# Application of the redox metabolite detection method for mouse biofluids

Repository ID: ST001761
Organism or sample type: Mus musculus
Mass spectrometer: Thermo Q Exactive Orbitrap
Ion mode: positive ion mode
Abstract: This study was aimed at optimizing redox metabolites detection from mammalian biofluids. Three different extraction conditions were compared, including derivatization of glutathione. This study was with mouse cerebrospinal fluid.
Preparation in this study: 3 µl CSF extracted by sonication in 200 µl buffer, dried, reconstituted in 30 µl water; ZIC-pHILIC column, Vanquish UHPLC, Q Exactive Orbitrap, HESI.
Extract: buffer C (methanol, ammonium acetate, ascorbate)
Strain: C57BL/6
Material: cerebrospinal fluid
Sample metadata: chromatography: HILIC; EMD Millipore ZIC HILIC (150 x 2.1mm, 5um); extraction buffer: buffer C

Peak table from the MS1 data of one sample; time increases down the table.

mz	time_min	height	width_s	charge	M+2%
464.143	1.62	2.9e4	44	-	-
616.477	1.62	2.5e4	71	-	-
629.553	1.62	2.5e4	42	-	-
225.196	1.62	2.5e4	12	-	-
358.979	1.62	2.3e4	20	-	-
880.825	1.65	3.2e4	116	-	-
188.129	1.65	2.9e4	89	-	-
665.465	1.67	3.2e4	50	-	-
285.200	1.67	2.6e4	53	-	-
839.785	1.70	2.4e4	15	-	-
229.086	1.70	2.4e4	32	-	-
148.060	1.70	2.2e4	32	-	-
145.122	1.70	2.2e4	17	-	-
294.263	1.70	2.0e4	12	-	-
193.159	1.73	2.1e4	20	-	-
626.534	1.75	2.8e4	24	-	-
169.086	1.75	2.2e4	17	-	-
314.146	1.75	2.0e4	11	-	-
444.404	1.78	2.5e4	41	-	-
247.226	1.78	2.5e4	29	-	-
600.467	1.78	1.9e4	12	-	-
850.248	1.80	3.6e4	8	-	-
136.076	1.80	2.4e4	9	-	-
934.874	1.80	2.3e4	56	-	-
377.326	1.80	2.1e4	14	-	-
251.070	1.80	2.1e4	18	-	-
346.310	1.80	1.9e4	9	-	-
388.342	1.80	1.8e4	14	-	-
221.074	1.80	1.8e4	21	-	-
133.101	1.80	1.5e4	11	-	-
628.193	1.83	6.4e4	9	1	-
223.063	1.83	5.4e4	21	-	-
554.175	1.83	3.9e4	12	-	-
776.228	1.83	3.4e4	9	-	-
777.231	1.83	3.2e4	9	1	-
422.383	1.83	2.7e4	21	-	-
482.272	1.83	2.2e4	23	-	-
704.212	1.83	2.1e4	6	-	-
191.128	1.83	1.7e4	9	-	-
371.101	1.85	5.7e4	14	-	-
702.211	1.85	5.7e4	9	-	-
447.135	1.85	3.2e4	6	-	-
613.181	1.85	2.7e4	14	-	-
478.388	1.85	2.2e4	15	-	-
198.112	1.85	2.1e4	14	-	-
139.018	1.88	3.2e4	86	-	-
338.341	1.88	2.9e4	21	-	-
833.239	1.88	2.4e4	33	-	-
91.054	1.88	2.0e4	20	-	-
297.082	1.90	4.0e4	15	-	-
431.384	1.93	7.9e4	41	1	-
465.343	1.93	4.1e4	11	-	-
687.199	1.93	3.5e4	6	-	-
835.756	1.93	3.1e4	71	-	-
370.431	1.93	3.1e4	30	-	-
479.322	1.93	3.0e4	8	-	-
685.615	1.93	3.0e4	33	-	-
444.308	1.93	3.0e4	27	-	-
392.254	1.93	2.3e4	8	-	-
278.247	1.93	2.2e4	14	-	-
505.411	1.95	4.2e4	9	-	-
423.260	1.95	2.9e4	9	-	-
240.142	1.95	2.8e4	84	-	-
306.300	1.95	2.6e4	30	-	-
167.081	1.95	2.5e4	18	-	-
74.080	1.95	2.4e4	14	-	-
898.781	1.95	2.4e4	23	-	-
496.420	1.95	2.1e4	11	-	-
243.122	1.98	7.1e4	11	-	-
758.219	1.98	6.7e4	30	1	59
260.149	1.98	6.7e4	9	-	-
288.180	1.98	4.5e4	9	-	-
137.096	1.98	2.5e4	9	-	-
249.205	2.00	3.8e4	15	-	-
284.221	2.00	3.2e4	8	-	-
270.242	2.00	2.8e4	8	-	-
155.047	2.03	3.0e4	17	-	-
189.148	2.03	2.4e4	12	-	-
279.180	2.03	2.3e4	11	-	-
320.170	2.05	3.7e4	11	-	-
241.154	2.05	3.0e4	109	-	-
362.210	2.05	2.5e4	20	-	-
173.153	2.08	5.4e4	12	-	-
193.159	2.08	3.8e4	38	-	-
348.201	2.08	3.7e4	15	-	-
400.253	2.08	3.3e4	95	-	-
235.154	2.08	3.0e4	15	-	-
322.258	2.08	2.9e4	24	-	-
121.040	2.08	2.8e4	15	-	-
319.284	2.08	2.8e4	18	-	-
230.175	2.08	2.4e4	17	-	-
236.113	2.08	2.4e4	30	-	-
464.143	2.08	2.4e4	12	-	-
247.226	2.08	2.2e4	6	-	-
263.148	2.10	4.4e4	8	-	-
185.153	2.10	3.2e4	33	-	-
185.117	2.10	2.7e4	59	-	-
239.127	2.13	3.5e4	11	-	-
449.293	2.13	2.8e4	104	-	-
369.351	2.13	2.8e4	21	-	-
87.044	2.13	2.7e4	48	-	-
220.199	2.13	2.7e4	17	-	-
252.078	2.15	4.7e4	9	-	-
164.136	2.15	4.1e4	32	-	-
355.284	2.15	3.8e4	133	-	-
272.258	2.15	3.8e4	12	-	-
293.195	2.15	3.6e4	32	-	-
197.153	2.15	3.6e4	140	-	-
221.138	2.15	3.3e4	15	-	-
535.264	2.15	3.2e4	21	-	-
175.148	2.15	2.8e4	17	-	-
234.134	2.15	2.5e4	12	-	-
88.021	2.15	2.5e4	11	-	-
613.350	2.18	8.1e4	11	1	-
373.232	2.18	8.0e4	7	-	-
217.107	2.18	7.1e4	20	-	-
165.010	2.18	6.3e4	15	-	-
152.026	2.18	5.9e4	12	-	-
98.984	2.18	5.6e4	77	-	-
240.196	2.18	4.7e4	12	-	-
280.175	2.18	4.1e4	27	-	-
129.070	2.18	4.1e4	11	-	-
109.101	2.18	3.9e4	33	-	-
225.196	2.18	3.8e4	23	-	-
445.119	2.18	3.7e4	47	-	-
251.070	2.18	3.1e4	39	-	-
866.810	2.18	2.7e4	27	-	-
448.349	2.18	2.6e4	51	-	-
682.595	2.18	2.5e4	17	-	-
128.062	2.20	5.2e4	14	-	-
116.062	2.20	5.0e4	15	-	-
91.054	2.20	3.8e4	51	-	-
79.021	2.20	3.2e4	42	-	-
183.154	2.20	3.0e4	11	-	-
115.054	2.23	8.2e4	15	-	-
216.195	2.23	7.7e4	11	-	-
229.199	2.23	7.6e4	26	-	-
189.046	2.23	6.2e4	18	-	-
200.164	2.23	5.6e4	36	-	-
165.046	2.23	5.2e4	12	-	-
198.185	2.23	5.0e4	11	-	-
234.148	2.23	4.7e4	17	-	-
191.043	2.23	3.9e4	6	-	-
239.998	2.23	3.7e4	7	-	-
378.357	2.23	3.3e4	62	-	-
832.238	2.23	3.3e4	38	-	-
231.123	2.23	2.8e4	15	-	-
131.085	2.23	2.7e4	106	-	-
880.825	2.23	2.6e4	14	-	-
476.305	2.25	5.3e4	12	-	-
270.315	2.25	4.0e4	26	-	-
263.112	2.25	3.5e4	6	-	-
168.039	2.25	3.4e4	12	-	-
266.172	2.25	3.4e4	6	-	-
193.122	2.25	3.3e4	119	-	-
175.112	2.25	3.0e4	33	-	-
151.075	2.25	2.4e4	15	-	-
224.095	2.28	8.1e4	8	-	-
432.279	2.28	8.0e4	11	-	-
308.170	2.28	5.9e4	6	-	-
172.097	2.28	5.1e4	20	-	-
128.015	2.28	4.9e4	11	-	-
192.102	2.28	4.7e4	11	-	-
432.237	2.28	4.0e4	84	-	-
183.101	2.28	3.8e4	51	-	-
326.377	2.28	3.7e4	115	-	-
179.128	2.28	3.7e4	8	-	-
102.055	2.28	3.2e4	62	-	-
343.295	2.28	3.2e4	8	-	-
168.138	2.28	2.7e4	60	-	-
319.284	2.28	2.1e4	11	-	-
202.216	2.30	4.2e4	9	-	-
246.065	2.30	3.4e4	8	-	-
410.185	2.30	2.9e4	36	-	-
181.122	2.30	2.7e4	32	-	-
225.081	2.33	3.9e4	8	-	-
370.431	2.33	2.7e4	39	-	-
251.094	2.35	8.4e4	11	-	-
230.175	2.35	5.4e4	8	-	-
191.128	2.35	5.2e4	17	-	-
179.091	2.35	4.1e4	9	-	-
123.080	2.35	3.3e4	38	-	-
865.801	2.35	2.8e4	14	-	-
185.092	2.35	2.3e4	12	-	-
238.063	2.38	5.8e4	24	-	-
317.149	2.38	4.9e4	21	-	-
488.300	2.38	4.3e4	63	-	-
533.386	2.38	3.2e4	47	-	-
422.383	2.38	2.8e4	24	-	-
337.143	2.38	2.3e4	18	-	-
158.117	2.40	5.5e4	38	-	-
588.446	2.40	4.0e4	211	-	-
907.847	2.40	3.4e4	140	-	-
111.092	2.40	3.2e4	65	-	-
621.438	2.40	3.2e4	42	-	-
291.252	2.40	2.8e4	119	-	-
172.133	2.43	8.3e4	21	-	-
241.133	2.43	5.1e4	32	-	-
422.337	2.43	3.5e4	121	-	-
181.079	2.43	3.0e4	9	-	-
172.141	2.43	2.7e4	18	-	-
172.181	2.43	2.6e4	21	-	-
120.044	2.43	2.2e4	12	-	-
229.086	2.43	2.1e4	9	-	-
200.201	2.43	2.1e4	11	-	-
157.122	2.45	3.0e4	166	-	-
186.112	2.45	3.0e4	11	-	-
138.994	2.48	4.2e4	15	-	-
240.142	2.48	3.0e4	24	-	-
205.137	2.48	3.0e4	193	-	-
142.086	2.48	2.0e4	12	-	-
137.071	2.50	3.9e4	6	-	-
206.045	2.50	3.8e4	11	-	-
142.078	2.50	3.6e4	11	-	-
209.073	2.50	3.1e4	18	-	-
185.117	2.50	2.8e4	17	-	-
170.117	2.50	2.4e4	14	-	-
207.038	2.53	7.7e4	15	-	-
179.043	2.53	6.2e4	14	-	-
226.098	2.53	6.2e4	20	-	-
262.060	2.53	5.0e4	12	-	-
167.154	2.53	3.2e4	27	-	-
223.063	2.53	3.1e4	130	-	-
333.299	2.53	2.8e4	17	-	-
278.268	2.53	2.7e4	27	-	-
334.337	2.53	2.5e4	20	-	-
124.039	2.53	2.1e4	8	-	-
177.112	2.55	7.1e4	15	-	-
274.910	2.55	3.2e4	72	-	-
153.028	2.55	3.1e4	9	-	-
240.065	2.58	8.5e4	17	-	-
241.076	2.58	4.7e4	14	-	-
297.117	2.58	3.6e4	12	-	-
117.070	2.58	2.6e4	14	-	-
222.109	2.60	4.9e4	17	-	-
426.209	2.60	3.8e4	33	-	-
178.050	2.60	3.1e4	11	-	-
144.065	2.60	2.7e4	51	-	-
832.238	2.60	2.6e4	14	-	-
535.265	2.60	2.3e4	15	-	-
295.237	2.63	7.3e4	18	-	-
221.099	2.63	5.9e4	18	-	-
439.381	2.63	2.9e4	12	-	-
168.946	2.65	3.5e4	106	-	-
160.120	2.65	3.3e4	118	-	-
235.154	2.65	2.9e4	18	-	-
445.119	2.65	2.8e4	18	-	-
174.112	2.65	2.8e4	17	-	-
136.076	2.65	2.4e4	14	-	-
164.136	2.65	2.4e4	18	-	-
117.139	2.65	2.3e4	50	-	-
293.222	2.68	3.3e4	17	-	-
118.068	2.68	2.8e4	20	-	-
198.052	2.70	8.3e4	11	-	-
222.052	2.70	4.6e4	9	-	-
685.614	2.70	2.1e4	8	-	-
120.089	2.70	2.0e4	30	-	-
254.115	2.73	4.9e4	14	-	-
172.097	2.73	4.2e4	32	-	-
123.080	2.73	3.0e4	50	-	-
154.086	2.73	2.5e4	41	-	-
792.705	2.73	2.3e4	18	-	-
157.086	2.73	2.3e4	14	-	-
138.091	2.76	3.4e4	27	-	-
215.164	2.76	2.3e4	14	-	-
280.162	2.78	3.0e4	20	-	-
180.110	2.78	3.0e4	11	-	-
317.149	2.78	2.8e4	42	-	-
309.217	2.81	5.3e4	20	-	-
354.123	2.81	4.2e4	80	-	-
658.508	2.81	2.5e4	11	-	-
109.101	2.81	2.4e4	14	-	-
907.847	2.81	2.3e4	18	-	-
133.086	2.83	4.8e4	33	-	-
258.070	2.83	3.9e4	32	-	-
253.100	2.83	3.9e4	14	-	-
116.016	2.86	8.3e4	12	-	-
186.149	2.86	4.1e4	288	-	-
768.704	2.86	3.1e4	154	-	-
74.060	2.86	3.0e4	35	-	-
281.105	2.86	2.7e4	14	-	-
863.785	2.86	2.3e4	23	-	-
251.123	2.88	7.1e4	18	-	-
190.144	2.88	4.2e4	11	-	-
289.273	2.88	3.7e4	139	-	-
304.899	2.88	3.4e4	151	-	-
155.118	2.88	3.1e4	125	-	-
452.394	2.88	3.0e4	103	-	-
295.201	2.88	2.7e4	21	-	-
865.801	2.88	2.6e4	35	-	-
249.206	2.88	2.5e4	14	-	-
811.755	2.88	2.5e4	17	-	-
143.154	2.88	2.4e4	15	-	-
229.199	2.88	2.3e4	9	-	-
183.138	2.88	2.1e4	83	-	-
626.534	2.88	2.0e4	14	-	-
657.584	2.91	2.7e4	12	-	-
127.086	2.91	2.4e4	11	-	-
880.824	2.91	2.3e4	24	-	-
287.151	2.91	2.1e4	11	-	-
140.107	2.91	2.0e4	14	-	-
168.138	2.91	1.9e4	11	-	-
156.065	2.93	5.1e4	23	-	-
206.139	2.93	3.8e4	24	-	-
334.338	2.93	3.4e4	17	-	-
139.075	2.93	3.3e4	148	-	-
308.133	2.93	3.1e4	14	-	-
766.689	2.93	2.9e4	36	-	-
929.832	2.93	2.9e4	38	-	-
111.055	2.93	2.3e4	24	-	-
225.196	2.93	2.2e4	63	-	-
112.076	2.93	2.1e4	12	-	-
116.071	2.96	3.9e4	11	-	-
838.781	2.96	3.6e4	127	-	-
185.201	2.96	3.1e4	23	-	-
313.112	2.96	3.0e4	15	-	-
291.252	2.96	2.9e4	33	-	-
846.751	2.96	2.7e4	29	-	-
493.349	2.96	2.5e4	21	-	-
136.076	2.96	2.3e4	32	-	-
782.720	2.96	2.2e4	33	-	-
300.201	2.96	2.1e4	14	-	-
152.071	2.96	2.0e4	12	-	-
228.048	2.98	4.0e4	15	-	-
332.999	2.98	3.1e4	172	-	-
797.740	3.01	2.1e4	53	-	-
128.071	3.01	1.9e4	23	-	-
206.066	3.03	5.5e4	17	-	-
142.086	3.03	3.0e4	65	-	-
362.211	3.03	2.8e4	50	-	-
270.315	3.03	2.6e4	193	-	-
185.092	3.03	2.3e4	30	-	-
839.785	3.03	2.2e4	14	-	-
654.565	3.06	2.7e4	29	-	-
169.097	3.06	2.1e4	20	-	-
289.055	3.08	4.0e4	23	-	-
417.039	3.08	3.6e4	110	-	-
198.112	3.08	2.5e4	17	-	-
186.196	3.08	2.3e4	21	-	-
322.258	3.08	2.1e4	21	-	-
102.055	3.11	5.4e4	17	-	-
103.955	3.11	3.2e4	30	-	-
79.021	3.11	2.9e4	42	-	-
149.013	3.11	2.7e4	24	-	-
448.349	3.11	2.7e4	32	-	-
137.071	3.11	2.7e4	18	-	-
314.146	3.11	2.5e4	14	-	-
242.284	3.11	2.4e4	77	-	-
256.092	3.11	2.2e4	11	-	-
415.042	3.13	5.9e4	115	-	-
118.086	3.13	3.0e4	57	-	-
265.190	3.16	4.9e4	27	-	-
400.253	3.16	4.5e4	154	-	-
279.206	3.16	4.1e4	24	-	-
242.102	3.16	4.1e4	15	-	-
358.979	3.16	3.7e4	36	-	-
109.101	3.16	2.6e4	21	-	-
752.513	3.16	2.5e4	18	-	-
665.464	3.16	2.3e4	12	-	-
337.143	3.16	2.0e4	14	-	-
422.337	3.18	3.5e4	164	-	-
127.050	3.18	3.2e4	35	-	-
148.060	3.18	2.4e4	15	-	-
159.100	3.18	1.7e4	11	-	-
180.102	3.21	2.7e4	38	-	-
626.534	3.21	2.6e4	9	-	-
233.186	3.21	2.5e4	12	-	-
346.310	3.21	2.1e4	33	-	-
550.217	3.21	1.9e4	15	-	-
444.404	3.23	2.2e4	20	-	-
124.112	3.23	1.8e4	9	-	-
170.117	3.26	6.2e4	23	-	-
455.178	3.26	6.1e4	23	-	-
175.048	3.26	4.8e4	15	-	-
136.039	3.26	4.5e4	18	-	-
188.129	3.26	3.8e4	42	-	-
251.175	3.26	3.5e4	27	-	-
226.097	3.26	2.9e4	92	-	-
177.066	3.26	2.6e4	15	-	-
200.201	3.26	2.4e4	44	-	-
629.553	3.26	2.2e4	11	-	-
115.075	3.28	2.8e4	74	-	-
835.755	3.28	2.2e4	26	-	-
160.097	3.28	2.2e4	9	-	-
203.143	3.28	2.0e4	20	-	-
129.091	3.28	2.0e4	11	-	-
268.175	3.31	5.8e4	14	-	-
426.209	3.31	3.3e4	62	-	-
445.119	3.31	3.2e4	158	-	-
245.099	3.31	2.8e4	14	-	-
792.705	3.31	2.7e4	81	-	-
215.164	3.31	2.2e4	6	-	-
535.264	3.31	2.2e4	33	-	-
246.170	3.31	1.9e4	9	-	-
150.058	3.33	3.1e4	9	-	-
277.237	3.33	2.7e4	18	-	-
464.143	3.33	2.7e4	44	-	-
657.584	3.33	2.3e4	32	-	-
74.099	3.33	1.9e4	9	-	-
141.051	3.33	1.8e4	12	-	-
